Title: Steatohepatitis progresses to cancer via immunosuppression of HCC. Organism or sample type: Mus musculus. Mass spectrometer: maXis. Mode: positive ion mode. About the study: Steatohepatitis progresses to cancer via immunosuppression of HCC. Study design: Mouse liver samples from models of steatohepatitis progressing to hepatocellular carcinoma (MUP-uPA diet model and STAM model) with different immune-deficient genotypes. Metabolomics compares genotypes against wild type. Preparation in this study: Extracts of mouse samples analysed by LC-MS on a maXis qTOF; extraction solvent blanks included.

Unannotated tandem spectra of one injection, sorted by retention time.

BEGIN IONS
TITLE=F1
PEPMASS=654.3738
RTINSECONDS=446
86.0973 3
123.1193 3
124.9997 6
184.0728 100
185.0769 3
239.2344 2
313.2780 3
331.2836 7
469.2891 2
652.3301 3
652.3571 4
654.3774 50
END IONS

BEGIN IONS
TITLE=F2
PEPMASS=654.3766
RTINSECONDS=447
98.9851 2
124.9985 4
184.0730 100
185.0749 4
651.3222 3
652.3462 4
654.3751 57
END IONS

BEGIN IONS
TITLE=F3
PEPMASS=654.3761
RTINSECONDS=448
124.9982 6
145.1011 4
146.9805 4
184.0719 100
185.0764 7
203.1063 4
449.1917 7
454.2972 4
456.3700 4
470.2856 4
593.2824 5
651.3458 3
652.3496 5
654.3760 76
END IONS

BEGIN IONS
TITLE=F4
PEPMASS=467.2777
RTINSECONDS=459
75.0462 6
81.0741 7
95.0886 11
98.9840 33
155.0108 100
173.0198 42
184.0738 9
187.1118 6
221.2248 6
229.0474 45
247.0575 31
327.2946 18
429.3369 6
467.2803 54
END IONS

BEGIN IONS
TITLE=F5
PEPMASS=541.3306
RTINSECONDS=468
86.0978 6
104.1077 52
105.1079 6
146.9819 14
184.0709 9
198.9666 3
339.2892 17
485.2629 100
486.2669 19
498.4951 4
504.3459 8
505.3511 6
539.3210 30
541.3293 57
END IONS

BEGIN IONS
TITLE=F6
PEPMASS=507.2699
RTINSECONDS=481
104.1070 12
124.9982 5
176.9919 10
184.0734 21
195.0026 20
237.0882 6
313.2729 20
314.2820 4
415.2225 3
433.2340 3
489.2647 4
504.2642 4
505.3490 2
507.2694 100
END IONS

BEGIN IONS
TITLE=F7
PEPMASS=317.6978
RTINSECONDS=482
133.0972 18
195.0988 16
242.1070 15
247.1555 21
277.1123 18
293.1637 15
294.6821 19
303.6865 21
304.7000 15
306.1902 100
306.6954 61
307.1949 17
315.1973 75
315.6896 26
END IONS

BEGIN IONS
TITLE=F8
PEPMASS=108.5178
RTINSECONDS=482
77.9994 34
86.0069 68
87.0044 100
88.0049 34
98.0145 27
END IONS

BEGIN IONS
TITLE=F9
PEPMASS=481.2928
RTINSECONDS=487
81.0712 16
98.9856 18
155.0101 80
165.0924 20
173.0205 37
229.0460 48
247.0552 13
313.2723 100
443.3486 11
449.2611 7
467.2776 8
478.3188 11
479.3310 16
481.2906 76
END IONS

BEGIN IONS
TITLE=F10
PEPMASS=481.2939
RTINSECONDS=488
81.0734 8
83.0873 6
155.0089 100
156.0114 6
165.0858 8
173.0228 26
229.0452 26
235.2435 11
313.2737 53
441.3025 12
443.3481 11
449.2554 9
479.2953 10
481.2990 39
END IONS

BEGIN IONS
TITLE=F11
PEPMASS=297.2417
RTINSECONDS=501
136.9324 76
149.1290 64
153.1246 59
154.9872 84
172.9486 56
183.1334 75
239.1525 100
246.9891 60
251.2411 51
257.1688 68
275.1689 52
279.2272 84
286.6842 95
297.2452 61
END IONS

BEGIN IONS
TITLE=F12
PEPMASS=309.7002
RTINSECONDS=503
83.0878 28
119.0822 22
161.1346 19
239.1540 41
248.1644 22
250.1926 20
266.9555 19
271.9847 48
288.1684 28
291.1660 20
295.6880 29
297.1894 36
298.1907 100
307.2056 27
END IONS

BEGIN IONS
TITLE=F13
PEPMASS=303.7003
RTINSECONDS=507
97.9916 20
104.1086 33
167.0395 19
178.1703 19
184.0751 38
210.9649 23
251.1730 30
260.1706 26
282.1651 40
283.1377 22
290.7855 22
291.1707 35
292.1914 100
292.6922 23
END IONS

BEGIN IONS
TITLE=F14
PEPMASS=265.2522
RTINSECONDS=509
79.0562 10
109.1031 14
125.1318 13
130.0658 9
136.1188 10
139.1095 10
143.0013 9
150.1420 13
156.8892 12
209.1042 10
247.2424 24
248.2589 11
259.1187 17
265.2491 100
END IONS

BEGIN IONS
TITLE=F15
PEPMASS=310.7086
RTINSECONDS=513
211.1395 6
231.1595 16
240.1634 35
249.1682 14
287.7007 5
290.1898 6
292.2626 18
296.6988 6
297.1881 6
299.2003 100
299.7025 64
300.2063 9
308.2061 13
308.7112 6
END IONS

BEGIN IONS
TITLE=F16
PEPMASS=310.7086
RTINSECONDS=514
149.1351 7
231.1597 13
238.1447 14
240.1619 21
249.1668 16
285.6859 7
287.6940 12
288.1991 7
297.1848 17
297.6849 7
299.2003 100
299.7025 50
306.1933 8
308.2022 15
END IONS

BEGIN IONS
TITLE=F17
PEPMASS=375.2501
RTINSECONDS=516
95.0896 9
149.9993 11
174.1304 17
184.1308 12
193.0655 13
217.1882 8
284.2409 13
345.7032 15
353.1336 9
356.3472 9
363.7000 11
372.7386 18
373.2479 29
375.2457 100
END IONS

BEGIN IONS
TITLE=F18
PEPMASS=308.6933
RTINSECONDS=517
136.9307 14
228.9770 13
238.1486 47
247.1539 34
256.1562 24
267.1297 30
286.1787 13
294.6842 63
297.1857 100
297.6906 41
299.1994 23
299.6996 14
306.1906 29
306.6961 21
END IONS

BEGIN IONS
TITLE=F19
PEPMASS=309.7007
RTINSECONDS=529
97.9922 9
230.1498 12
239.1542 21
248.1609 24
257.1653 19
266.1747 7
286.6851 19
287.1857 7
295.6885 18
298.1929 100
298.6949 55
299.1945 21
307.1956 23
307.7032 8
END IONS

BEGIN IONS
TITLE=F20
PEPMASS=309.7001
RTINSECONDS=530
97.9925 10
135.1156 10
230.1493 21
233.1517 7
239.1554 52
248.1611 18
257.1658 19
286.6830 12
289.1854 9
295.6925 10
298.1929 100
298.6959 39
299.1949 21
307.1965 15
END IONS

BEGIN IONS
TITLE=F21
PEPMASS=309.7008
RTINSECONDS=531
97.9929 8
121.0981 8
159.1196 10
230.1516 8
239.1552 18
248.1602 31
257.1668 12
286.6821 18
287.1828 15
295.6835 13
298.1916 100
298.6939 36
299.1973 15
307.1978 14
END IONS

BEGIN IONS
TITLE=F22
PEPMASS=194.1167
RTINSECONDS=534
89.0593 6
135.0469 16
166.9833 6
172.9739 7
186.0900 10
194.1192 100
END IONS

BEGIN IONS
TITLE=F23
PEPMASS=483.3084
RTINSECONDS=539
83.0874 12
98.9856 14
123.1172 10
137.1289 11
155.0080 100
173.0187 23
229.0465 93
230.0473 9
311.2932 19
409.2735 21
439.3697 14
443.3411 16
481.3505 23
483.3066 95
END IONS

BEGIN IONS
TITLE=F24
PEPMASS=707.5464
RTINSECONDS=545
161.1346 12
163.1461 11
184.0744 36
261.2196 22
262.2263 19
279.2351 62
297.2432 26
298.2421 12
315.2591 25
316.2588 12
333.2649 100
357.2791 50
358.2917 11
707.5383 26
END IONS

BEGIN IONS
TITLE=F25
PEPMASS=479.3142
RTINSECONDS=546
135.0852 4
137.1351 5
162.0191 8
288.1656 4
303.6793 4
308.3336 9
326.3686 4
343.1966 9
389.1503 5
460.7931 5
462.3452 4
477.2423 4
477.3284 12
479.3121 100
END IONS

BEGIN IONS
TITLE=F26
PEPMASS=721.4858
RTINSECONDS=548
184.0712 5
321.2195 3
337.2022 4
337.2382 9
363.2504 4
366.2673 5
367.2749 3
369.2332 4
407.2402 17
408.2350 4
543.4120 3
543.9132 4
546.3607 5
721.4836 100
END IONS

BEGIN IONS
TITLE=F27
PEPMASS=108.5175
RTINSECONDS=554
85.0067 51
87.0053 58
96.0083 100
99.9673 19
END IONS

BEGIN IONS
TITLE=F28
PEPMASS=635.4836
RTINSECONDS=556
124.1206 5
173.1295 5
194.9707 4
199.1506 4
271.2556 4
337.2308 19
584.2673 4
615.4477 4
632.4566 5
632.5023 5
633.3271 5
633.3605 4
633.4658 44
635.4858 100
END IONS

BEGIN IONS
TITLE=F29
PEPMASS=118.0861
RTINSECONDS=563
76.9295 9
99.0145 8
101.0623 5
118.0844 100
END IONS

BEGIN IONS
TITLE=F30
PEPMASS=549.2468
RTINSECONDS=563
184.0714 19
405.2061 9
419.1854 4
420.2327 5
421.2310 6
433.2036 9
448.2174 4
461.2060 7
463.2090 4
493.2542 9
521.2533 16
522.2639 8
547.2964 4
549.2486 100
END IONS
